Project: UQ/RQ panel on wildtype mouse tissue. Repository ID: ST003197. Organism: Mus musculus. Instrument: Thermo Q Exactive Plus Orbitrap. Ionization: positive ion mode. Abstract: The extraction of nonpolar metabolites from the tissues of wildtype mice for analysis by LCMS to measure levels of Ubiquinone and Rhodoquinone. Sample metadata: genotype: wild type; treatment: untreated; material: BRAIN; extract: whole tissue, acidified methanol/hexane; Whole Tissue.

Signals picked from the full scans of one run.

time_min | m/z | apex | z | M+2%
1.30 | 929.772 | 2.0e4 | - | -
1.31 | 883.518 | 2.3e4 | - | -
1.31 | 761.876 | 2.1e4 | - | -
1.31 | 772.591 | 5.5e4 | - | -
1.31 | 788.913 | 2.4e4 | - | -
1.31 | 874.477 | 3.1e4 | - | -
1.31 | 817.548 | 2.8e4 | - | -
1.31 | 776.321 | 2.8e4 | - | -
1.32 | 890.465 | 2.4e4 | 1 | -
1.32 | 788.047 | 2.2e4 | - | -
1.32 | 765.528 | 2.6e4 | - | -
1.32 | 882.519 | 3.4e4 | - | -
1.32 | 890.453 | 2.0e4 | - | -
1.32 | 685.394 | 2.0e4 | - | -
1.33 | 760.809 | 3.4e4 | - | -
1.33 | 862.527 | 2.6e4 | - | -
1.33 | 821.538 | 2.6e4 | - | -
1.33 | 845.535 | 2.5e4 | - | -
1.33 | 803.576 | 3.7e4 | - | -
1.33 | 878.513 | 2.5e4 | - | -
1.33 | 684.199 | 2.4e4 | - | -
1.33 | 869.483 | 2.0e4 | - | -
1.33 | 861.512 | 4.1e4 | - | -
1.33 | 906.590 | 3.4e4 | - | -
1.33 | 877.523 | 2.2e4 | - | -
1.33 | 941.481 | 2.1e4 | - | -
1.33 | 761.876 | 2.0e4 | - | -
1.33 | 828.545 | 3.2e4 | - | -
1.34 | 876.506 | 4.0e4 | - | -
1.34 | 868.492 | 2.9e4 | - | -
1.34 | 773.588 | 2.1e4 | - | -
1.35 | 853.503 | 2.4e4 | - | -
1.35 | 788.913 | 2.3e4 | - | -
1.35 | 910.550 | 3.6e4 | - | -
1.35 | 844.527 | 3.5e4 | - | -
1.35 | 803.564 | 3.1e4 | - | -
1.35 | 817.554 | 2.3e4 | - | -
1.35 | 925.511 | 2.0e4 | - | -
1.35 | 828.534 | 2.6e4 | - | -
1.36 | 775.544 | 7.8e4 | - | -
1.36 | 908.521 | 2.2e4 | - | -
1.36 | 831.551 | 2.8e4 | - | -
1.36 | 854.560 | 2.5e4 | 1 | -
1.36 | 878.552 | 2.2e4 | - | -
1.37 | 749.519 | 5.3e4 | - | -
1.37 | 820.533 | 3.9e4 | 1 | -
1.37 | 882.508 | 3.5e4 | - | -
1.37 | 826.571 | 2.7e4 | - | -
1.37 | 883.526 | 2.1e4 | - | -
1.37 | 772.594 | 5.2e4 | - | -
1.37 | 803.580 | 3.4e4 | - | -
1.38 | 886.552 | 4.4e4 | - | -
1.38 | 716.546 | 2.6e4 | - | -
1.38 | 875.494 | 2.1e4 | - | -
1.39 | 842.573 | 2.2e4 | - | -
1.39 | 866.468 | 2.0e4 | - | -
1.40 | 862.512 | 3.0e4 | - | -
1.40 | 788.043 | 2.0e4 | - | -
1.40 | 772.586 | 5.7e4 | - | -
1.40 | 906.621 | 3.3e4 | - | -
1.40 | 861.501 | 3.4e4 | - | -
1.40 | 862.525 | 2.8e4 | - | -
1.40 | 685.396 | 2.2e4 | - | -
1.40 | 877.509 | 2.0e4 | - | -
1.41 | 803.565 | 4.0e4 | - | -
1.41 | 876.523 | 3.5e4 | - | -
1.41 | 911.551 | 2.5e4 | - | -
1.41 | 854.548 | 2.3e4 | - | -
1.41 | 844.529 | 3.3e4 | - | -
1.42 | 816.529 | 5.9e4 | - | -
1.42 | 892.510 | 2.6e4 | - | -
1.42 | 630.546 | 2.2e4 | - | -
1.42 | 752.840 | 2.1e4 | - | -
1.42 | 818.590 | 6.4e4 | - | -
1.42 | 828.547 | 3.2e4 | - | -
1.42 | 857.567 | 2.6e4 | - | -
1.42 | 773.594 | 2.4e4 | - | -
1.42 | 776.321 | 3.4e4 | - | -
1.42 | 874.489 | 2.8e4 | - | -
1.42 | 878.511 | 2.3e4 | - | -
1.43 | 749.519 | 5.1e4 | - | -
1.43 | 821.542 | 2.3e4 | - | -
1.43 | 890.458 | 2.4e4 | 1 | -
1.44 | 830.502 | 4.9e4 | - | -
1.44 | 861.513 | 3.4e4 | - | -
1.44 | 828.534 | 3.2e4 | - | -
1.44 | 765.515 | 2.7e4 | - | -
1.44 | 892.499 | 2.4e4 | - | -
1.44 | 906.617 | 4.1e4 | - | -
1.44 | 822.525 | 2.0e4 | - | -
1.44 | 830.554 | 4.3e4 | - | -
1.44 | 826.570 | 2.4e4 | - | -
1.45 | 821.531 | 2.3e4 | - | -
1.45 | 842.572 | 2.0e4 | - | -
1.45 | 828.548 | 2.9e4 | - | -
1.45 | 857.570 | 2.7e4 | - | -
1.46 | 877.527 | 2.2e4 | - | -
1.46 | 868.486 | 2.4e4 | - | -
1.46 | 677.528 | 2.7e4 | - | -
1.46 | 803.575 | 3.4e4 | - | -
